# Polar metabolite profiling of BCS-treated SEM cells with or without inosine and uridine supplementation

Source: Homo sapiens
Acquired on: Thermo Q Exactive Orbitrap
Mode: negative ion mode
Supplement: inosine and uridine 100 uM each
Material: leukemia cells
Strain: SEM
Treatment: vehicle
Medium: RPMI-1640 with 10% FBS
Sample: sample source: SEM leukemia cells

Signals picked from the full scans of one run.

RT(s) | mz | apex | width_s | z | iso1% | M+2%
124 | 425.994 | 1.0e7 | 23 | 1 | 14 | -
124 | 332.006 | 9.3e6 | 23 | - | - | -
124 | 454.968 | 7.6e6 | 23 | 1 | 22 | 17
124 | 364.990 | 5.3e6 | 18 | - | - | -
124 | 265.029 | 4.7e6 | 25 | - | - | -
124 | 180.013 | 4.0e6 | 25 | 1 | 13 | -
124 | 260.992 | 3.7e6 | 23 | - | - | -
124 | 275.979 | 3.4e6 | 25 | - | - | -
124 | 212.003 | 2.3e6 | 16 | - | - | -
124 | 305.019 | 1.8e6 | 22 | - | - | -
125 | 847.005 | 8.6e7 | 22 | - | - | -
125 | 849.004 | 2.1e7 | 23 | 1 | 35 | -
125 | 94.114 | 4.0e6 | 22 | - | - | -
125 | 420.033 | 2.5e6 | 21 | - | - | -
125 | 832.987 | 2.1e6 | 21 | 1 | 47 | 31
126 | 157.124 | 3.6e6 | 18 | - | - | -
128 | 257.981 | 6.6e6 | 5 | - | - | -
128 | 259.984 | 2.5e6 | 21 | - | - | -
128 | 395.968 | 2.4e6 | 5 | - | - | -
129 | 851.004 | 2.1e6 | 24 | 1 | 40 | -
129 | 374.245 | 2.1e6 | 25 | - | - | -
131 | 143.109 | 1.7e6 | 13 | - | - | -
132 | 242.177 | 1.1e7 | 14 | 1 | 15 | -
134 | 228.161 | 2.5e6 | 10 | - | - | -
139 | 135.058 | 3.7e6 | 5 | - | - | -
144 | 135.058 | 1.1e7 | 13 | 1 | 8 | -
144 | 236.003 | 2.4e6 | 14 | 1 | 13 | -
145 | 155.987 | 7.3e6 | 12 | 1 | 7 | 32
145 | 703.999 | 3.5e6 | 13 | 1 | 29 | 18
149 | 178.993 | 7.5e6 | 12 | - | - | -
157 | 646.987 | 5.2e6 | 32 | 1 | 29 | -
159 | 848.008 | 1.5e7 | 10 | - | - | -
168 | 121.031 | 2.0e6 | 18 | - | - | -
169 | 138.987 | 3.6e6 | 7 | - | - | -
170 | 178.993 | 1.1e7 | 29 | 1 | 7 | 5
170 | 148.995 | 6.7e6 | 36 | 1 | 8 | 6
171 | 458.909 | 1.1e7 | 21 | 1 | 18 | 16
178 | 426.937 | 2.2e8 | 21 | 1 | 16 | 13
178 | 338.958 | 6.7e6 | 23 | - | - | -
178 | 291.956 | 2.0e6 | 25 | - | - | -
